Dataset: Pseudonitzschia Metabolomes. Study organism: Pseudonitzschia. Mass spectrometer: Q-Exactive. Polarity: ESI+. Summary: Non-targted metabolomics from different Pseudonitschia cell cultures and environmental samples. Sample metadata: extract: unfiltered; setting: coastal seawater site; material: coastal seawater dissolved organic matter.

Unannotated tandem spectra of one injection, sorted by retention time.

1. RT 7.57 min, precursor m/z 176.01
78.9972|5.4 97.0077|25.8 106.9920|38.8 125.0026|100.0 130.0080|3.3 148.0186|9.4 158.0031|22.8 166.0292|8.4 176.0136|15.7

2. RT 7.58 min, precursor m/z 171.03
78.9973|10.5 97.0077|74.6 102.0130|3.2 120.0237|45.8 130.0080|57.9 148.0186|100.0

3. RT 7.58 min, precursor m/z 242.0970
83.0858|6.5 113.0960|10.6 188.9735|5.7 190.9692|4.9 206.9839|5.3 208.9795|15.7 209.0601|6.1 209.0962|9.2 218.9637|12.3 219.0812|21.2 223.9651|5.1 236.9745|20.6 237.0917|100.0 242.0969|8.4

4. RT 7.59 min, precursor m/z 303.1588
145.0651|7.9 151.0393|14.0 159.0808|8.3 169.0502|10.1 177.0916|9.3 187.0757|39.1 205.0863|16.7 217.0863|12.7 225.1279|12.7 243.1385|22.4 247.0967|91.4 267.1380|19.7 285.1487|100.0 303.1586|75.7

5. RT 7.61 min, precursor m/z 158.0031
78.9972|12.4 97.0076|43.9 106.9919|53.7 125.0025|100.0

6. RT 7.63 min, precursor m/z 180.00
97.9915|9.6 116.0021|11.1 156.9872|100.0 174.9851|66.7 174.9982|14.6

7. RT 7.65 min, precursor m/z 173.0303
99.0033|11.7 122.0193|67.3 132.0036|22.1 150.0143|100.0 173.0303|4.0

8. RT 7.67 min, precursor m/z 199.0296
78.9972|4.2 97.0076|19.3 106.9919|46.7 125.0025|100.0 148.0185|3.5 158.0029|46.1 176.0134|24.1

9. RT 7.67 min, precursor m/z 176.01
78.9973|4.9 97.0077|25.5 106.9920|38.8 125.0026|100.0 148.0186|9.9 158.0031|23.4 166.0293|8.9 176.0136|15.8

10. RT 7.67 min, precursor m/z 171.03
78.9973|11.2 97.0078|78.6 102.0131|3.4 120.0238|46.7 130.0081|58.0 148.0187|100.0

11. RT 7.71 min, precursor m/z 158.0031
78.9972|12.4 97.0076|46.8 106.9919|54.3 125.0025|100.0

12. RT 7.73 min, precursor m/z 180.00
97.9914|9.6 116.0020|10.9 156.9871|100.0 174.9851|68.0 174.9980|13.3 180.0027|4.0

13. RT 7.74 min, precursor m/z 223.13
166.9715|6.7 176.9808|8.4 178.9714|100.0 194.9663|16.4 196.9819|4.2 199.9968|8.1

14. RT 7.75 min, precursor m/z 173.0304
99.0033|12.0 122.0193|67.6 132.0036|22.3 150.0143|100.0 173.0302|4.0

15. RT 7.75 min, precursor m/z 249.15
107.0857|11.5 111.0442|8.3 121.1014|12.3 123.0443|8.5 137.0599|49.4 151.0757|34.3 184.9377|6.3 184.9693|28.6 185.1328|6.0 189.0913|20.3 202.9463|7.0 203.1431|6.8 231.1384|50.2 249.1486|100.0

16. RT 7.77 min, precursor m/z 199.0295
78.9972|4.5 97.0077|20.2 106.9920|47.6 125.0025|100.0 148.0186|3.6 158.0030|46.6 176.0135|24.1

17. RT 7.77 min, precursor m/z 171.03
78.9973|11.6 97.0078|76.8 102.0131|3.5 120.0238|47.0 130.0081|57.7 148.0187|100.0

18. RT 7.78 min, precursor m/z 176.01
78.9972|4.5 97.0077|24.8 106.9920|38.2 125.0026|100.0 130.0079|3.1 148.0186|10.1 158.0031|22.7 166.0293|9.7 176.0136|15.6

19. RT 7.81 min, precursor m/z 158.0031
78.9972|11.7 97.0076|44.8 106.9919|52.8 125.0025|100.0

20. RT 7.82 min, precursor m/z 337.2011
97.0286|15.8 123.0804|4.6 151.0756|21.4 175.1123|4.4 189.1280|8.4 207.1380|11.8 217.1231|4.8 235.1333|59.3 273.1274|9.9 291.1383|100.0 296.1438|24.6 305.1739|6.4 314.1547|5.2 337.2011|72.9

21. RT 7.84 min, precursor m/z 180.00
97.9914|9.6 113.9641|3.8 116.0021|9.6 156.9871|100.0 174.9851|67.5 174.9982|15.1 180.0023|3.2

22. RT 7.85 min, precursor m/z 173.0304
99.0033|12.1 122.0193|67.9 132.0036|21.8 150.0143|100.0 173.0302|3.9

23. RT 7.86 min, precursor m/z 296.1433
187.1479|3.5 233.1542|7.8 244.9488|4.1 255.1177|5.2 272.9422|5.5 273.1279|13.0 279.1589|9.2 291.1384|100.0 296.1435|14.0

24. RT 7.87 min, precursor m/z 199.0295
78.9972|4.5 97.0076|19.7 106.9919|47.5 125.0025|100.0 148.0185|3.8 158.0029|47.5 176.0135|24.6

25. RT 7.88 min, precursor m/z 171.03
78.9973|10.9 97.0077|76.5 102.0131|3.4 120.0237|48.5 130.0081|58.8 148.0187|100.0

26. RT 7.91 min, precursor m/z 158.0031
78.9972|13.0 97.0077|44.2 106.9920|53.3 125.0025|100.0

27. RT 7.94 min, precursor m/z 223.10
149.0235|100.0 178.9713|16.6

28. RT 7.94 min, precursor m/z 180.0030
97.9915|8.7 116.0019|9.5 156.9870|100.0 174.9850|77.4 174.9980|12.0 180.0029|3.2

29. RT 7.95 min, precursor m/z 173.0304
99.0033|12.4 122.0193|68.7 132.0036|22.0 150.0143|100.0 173.0302|4.1

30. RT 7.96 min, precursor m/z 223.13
149.0235|100.0 178.9713|17.0

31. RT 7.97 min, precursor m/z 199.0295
78.9971|4.6 97.0076|19.7 106.9919|46.7 125.0024|100.0 148.0184|3.8 158.0028|47.4 176.0133|24.3

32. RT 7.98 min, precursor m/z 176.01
78.9972|4.7 97.0077|24.8 106.9920|38.4 125.0026|100.0 130.0080|3.3 148.0186|10.3 158.0030|22.9 166.0292|10.1 176.0135|15.9

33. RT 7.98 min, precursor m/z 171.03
78.9973|11.9 97.0077|77.1 102.0130|3.6 120.0237|47.0 130.0080|58.9 148.0186|100.0

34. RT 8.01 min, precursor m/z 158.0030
78.9972|12.6 97.0076|44.3 106.9919|53.1 125.0024|100.0

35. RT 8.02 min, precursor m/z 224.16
113.9640|16.9 131.9743|8.7 141.9589|11.0 150.0270|9.8 155.9750|22.6 156.9831|8.1 159.9694|14.5 164.1069|29.5 177.9566|14.5 178.9713|16.1 179.9749|34.9 200.9727|16.4 200.9973|10.6 206.1543|100.0

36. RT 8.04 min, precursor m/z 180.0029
97.9916|9.9 116.0020|12.6 156.9871|100.0 174.9851|72.2 174.9981|12.1 180.0032|4.3

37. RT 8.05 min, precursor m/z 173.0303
99.0033|12.0 122.0192|67.0 132.0036|22.2 150.0142|100.0 173.0302|4.3

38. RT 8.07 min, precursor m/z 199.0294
78.9971|4.2 97.0076|19.9 106.9919|47.4 125.0024|100.0 148.0184|3.7 158.0029|47.4 158.1539|3.0 176.0133|24.3

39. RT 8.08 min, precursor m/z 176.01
78.9972|4.8 97.0077|25.7 106.9920|39.2 125.0026|100.0 130.0079|3.1 148.0186|10.9 158.0030|22.0 166.0292|10.1 176.0135|15.4

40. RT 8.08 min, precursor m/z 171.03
78.9973|11.4 97.0077|76.4 102.0131|3.4 120.0237|46.5 130.0081|58.0 148.0186|100.0

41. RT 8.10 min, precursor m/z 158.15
78.9972|12.2 97.0076|45.0 102.0913|3.7 106.9919|52.1 125.0024|100.0 158.1540|8.9

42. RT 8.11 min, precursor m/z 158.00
78.9972|13.2 97.0076|46.3 106.9919|55.1 125.0024|100.0

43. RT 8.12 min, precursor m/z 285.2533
85.0650|3.5 88.1122|11.7 170.1542|58.0 197.1651|4.7 198.1490|100.0 285.2536|19.6

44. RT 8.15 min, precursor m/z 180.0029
97.9915|11.8 106.0370|6.0 116.0020|12.4 156.9870|100.0 174.9850|69.5 174.9980|11.8 180.0018|3.4

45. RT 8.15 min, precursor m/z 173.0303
99.0033|12.5 122.0192|68.6 132.0036|22.6 150.0142|100.0 173.0302|4.0

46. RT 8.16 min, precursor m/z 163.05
97.0078|3.1 122.0194|10.9 138.0344|8.4 139.9868|6.8 140.0300|100.0 163.0461|54.8

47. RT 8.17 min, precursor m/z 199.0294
78.9971|4.5 97.0076|20.1 106.9919|47.0 125.0024|100.0 148.0184|4.0 158.0028|47.8 176.0133|24.0

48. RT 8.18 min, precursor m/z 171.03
78.9973|12.1 97.0077|79.3 102.0130|3.6 120.0237|47.9 130.0080|59.2 148.0186|100.0

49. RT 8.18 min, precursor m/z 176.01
78.9972|5.0 97.0077|26.2 106.9920|38.8 125.0026|100.0 130.0079|3.3 148.0186|10.6 158.0031|23.2 166.0292|11.1 176.0135|16.1

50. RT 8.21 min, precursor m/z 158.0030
78.9972|13.6 97.0076|44.2 106.9919|53.7 125.0024|100.0

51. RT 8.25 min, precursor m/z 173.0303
99.0033|12.1 122.0192|67.4 132.0035|22.3 150.0142|100.0 173.0301|4.2

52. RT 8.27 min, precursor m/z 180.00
97.9914|10.3 116.0021|12.7 156.9870|100.0 174.9850|71.8 174.9980|13.1 180.0030|4.8

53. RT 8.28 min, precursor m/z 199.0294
78.9971|4.5 97.0076|19.8 106.9919|46.8 125.0024|100.0 148.0184|3.8 158.0028|48.6 176.0133|24.9

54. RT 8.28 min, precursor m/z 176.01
78.9972|4.4 97.0077|25.2 106.9920|37.5 125.0026|100.0 130.0079|3.3 148.0186|10.5 158.0031|22.9 166.0292|10.5 176.0135|15.8

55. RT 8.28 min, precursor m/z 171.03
78.9972|10.8 97.0077|74.4 102.0130|3.6 120.0237|47.0 130.0080|58.9 148.0186|100.0

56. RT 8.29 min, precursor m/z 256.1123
165.0342|5.9 191.0492|9.2 196.9624|24.7 204.9436|10.6 208.9798|6.7 209.9940|37.5 214.9286|25.6 214.9728|30.6 232.9389|48.8 233.0599|6.6 233.0967|29.6 237.9886|21.7 251.1072|100.0 256.1121|7.6

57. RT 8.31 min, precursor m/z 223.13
107.0857|3.2 166.9714|7.3 176.9808|11.1 178.9713|100.0 194.9662|17.3 196.9819|4.4 199.9967|10.7

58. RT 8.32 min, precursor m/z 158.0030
78.9972|12.3 97.0076|45.8 106.9919|53.6 125.0024|100.0

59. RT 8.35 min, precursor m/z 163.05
122.0193|10.5 138.0343|8.6 139.9866|6.3 140.0299|100.0 163.0461|56.4

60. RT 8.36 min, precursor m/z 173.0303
99.0033|12.0 122.0192|67.9 132.0036|22.7 150.0142|100.0 173.0302|4.1

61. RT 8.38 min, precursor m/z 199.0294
78.9971|4.1 97.0076|19.4 106.9919|47.3 125.0024|100.0 148.0184|3.6 158.0028|45.8 176.0133|22.7

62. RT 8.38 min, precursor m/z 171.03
78.9973|12.1 97.0077|78.5 102.0130|3.6 120.0237|47.4 130.0080|58.8 148.0186|100.0

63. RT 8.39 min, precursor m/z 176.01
78.9972|5.1 97.0077|27.1 106.9920|39.2 125.0026|100.0 130.0080|3.4 148.0186|11.1 158.0031|22.6 166.0292|10.7 176.0136|15.4

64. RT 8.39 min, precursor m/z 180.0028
97.9914|11.2 116.0020|13.0 156.9870|100.0 174.9850|71.2 174.9980|12.1 180.0021|3.8

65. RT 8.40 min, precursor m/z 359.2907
115.0867|100.0 116.0708|8.3 256.2274|7.7 302.9457|4.1 305.2589|4.0 323.2693|10.3 330.9419|4.2 341.2805|10.9 359.2906|6.2

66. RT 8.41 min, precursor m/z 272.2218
81.0703|4.7 83.0859|6.7 85.1013|9.4 90.0551|100.0 95.0856|22.3 109.1014|14.0 183.1743|15.2 200.2016|6.4 243.9645|5.0 248.9554|6.6 249.0726|4.9 255.1951|15.2 257.9613|7.1 272.2202|21.4

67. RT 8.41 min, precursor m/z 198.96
78.9971|4.5 97.0076|20.3 106.9919|46.8 125.0024|100.0 148.0184|3.8 158.0029|46.1 176.0133|24.1

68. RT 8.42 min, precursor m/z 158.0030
78.9972|13.7 97.0076|45.1 106.9919|53.7 125.0024|100.0

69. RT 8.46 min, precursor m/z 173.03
99.0033|12.3 122.0193|69.1 132.0036|22.7 150.0142|100.0 173.0302|4.2

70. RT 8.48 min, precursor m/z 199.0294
78.9971|4.2 97.0075|19.0 106.9918|46.8 125.0024|100.0 148.0184|3.8 158.0028|46.6 176.0132|23.3

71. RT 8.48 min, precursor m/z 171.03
78.9973|12.0 97.0077|76.6 102.0130|3.6 120.0237|46.5 130.0080|58.6 148.0186|100.0

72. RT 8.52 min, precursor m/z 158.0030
78.9972|11.8 97.0076|44.3 106.9919|53.8 125.0024|100.0

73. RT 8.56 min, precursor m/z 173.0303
99.0033|11.7 122.0193|68.0 132.0036|22.9 150.0143|100.0 173.0302|4.4

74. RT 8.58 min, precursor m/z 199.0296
78.9972|4.7 97.0076|19.8 106.9919|48.0 125.0025|100.0 148.0185|3.8 158.0029|47.2 176.0134|23.6

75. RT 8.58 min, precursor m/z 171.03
78.9973|11.6 97.0078|76.3 102.0131|3.7 120.0238|46.9 130.0081|58.0 148.0187|100.0

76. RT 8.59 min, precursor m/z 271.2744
183.1746|3.3 240.2326|100.0 254.2481|14.0 271.2745|31.9

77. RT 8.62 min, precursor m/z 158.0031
78.9972|10.9 97.0076|43.2 106.9919|51.1 125.0025|100.0

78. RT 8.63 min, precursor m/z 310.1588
222.9613|15.2 250.9559|6.8 269.1318|6.2 275.1646|3.2 286.9324|10.2 287.1448|11.5 305.1540|100.0 310.1607|4.7

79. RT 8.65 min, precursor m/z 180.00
97.9915|10.9 116.0020|11.3 124.0760|28.4 137.0836|22.2 156.9871|100.0 174.9851|73.1 174.9981|12.9

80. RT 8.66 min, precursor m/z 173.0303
99.0033|12.3 122.0192|68.2 132.0036|22.6 150.0142|100.0 173.0302|4.6

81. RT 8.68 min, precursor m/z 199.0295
78.9972|4.1 97.0076|19.0 106.9919|47.0 125.0024|100.0 148.0185|3.9 158.0029|47.4 176.0134|23.7

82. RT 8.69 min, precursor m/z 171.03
78.9973|11.9 97.0078|75.7 102.0131|3.5 120.0238|46.9 130.0081|58.2 148.0187|100.0

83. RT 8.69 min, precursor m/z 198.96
78.9973|6.9 97.0077|19.3 106.9920|55.8 125.0026|100.0 158.0031|51.2 176.0136|26.4

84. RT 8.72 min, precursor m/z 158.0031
78.9972|12.4 97.0076|45.4 106.9920|54.3 125.0025|100.0

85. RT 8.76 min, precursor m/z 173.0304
99.0033|12.2 122.0193|69.0 132.0036|22.9 150.0142|100.0 173.0302|4.3

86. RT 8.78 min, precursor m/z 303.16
83.0858|8.7 107.0857|7.1 161.0601|9.5 161.0967|7.2 175.1120|6.7 201.0914|14.4 202.0992|16.6 203.1070|28.6 227.1069|15.5 242.2392|18.8 243.1385|12.7 245.1176|70.9 261.1487|18.5 303.1593|100.0

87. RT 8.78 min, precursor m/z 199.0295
78.9972|4.5 97.0076|19.9 106.9919|48.3 125.0025|100.0 148.0185|4.1 158.0029|47.0 176.0134|22.6

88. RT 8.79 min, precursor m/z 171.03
78.9973|11.5 97.0077|79.2 102.0130|3.5 120.0237|49.0 130.0081|60.1 148.0186|100.0

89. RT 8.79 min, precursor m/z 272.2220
81.0702|7.3 83.0858|5.3 95.0857|12.7 109.1014|10.3 121.1013|6.9 135.1169|7.4 138.1280|5.8 152.1436|7.5 166.1594|4.1 191.1797|7.8 208.2064|22.0 209.1904|4.2 226.2170|4.1 254.2118|100.0

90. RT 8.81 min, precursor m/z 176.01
78.9973|4.9 97.0077|26.0 106.9921|38.1 125.0026|100.0 130.0080|3.2 138.0343|3.1 148.0186|11.9 158.0031|22.2 166.0293|12.2 176.0136|16.0

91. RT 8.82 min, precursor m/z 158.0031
78.9972|13.4 97.0076|44.8 106.9919|53.8 125.0024|100.0
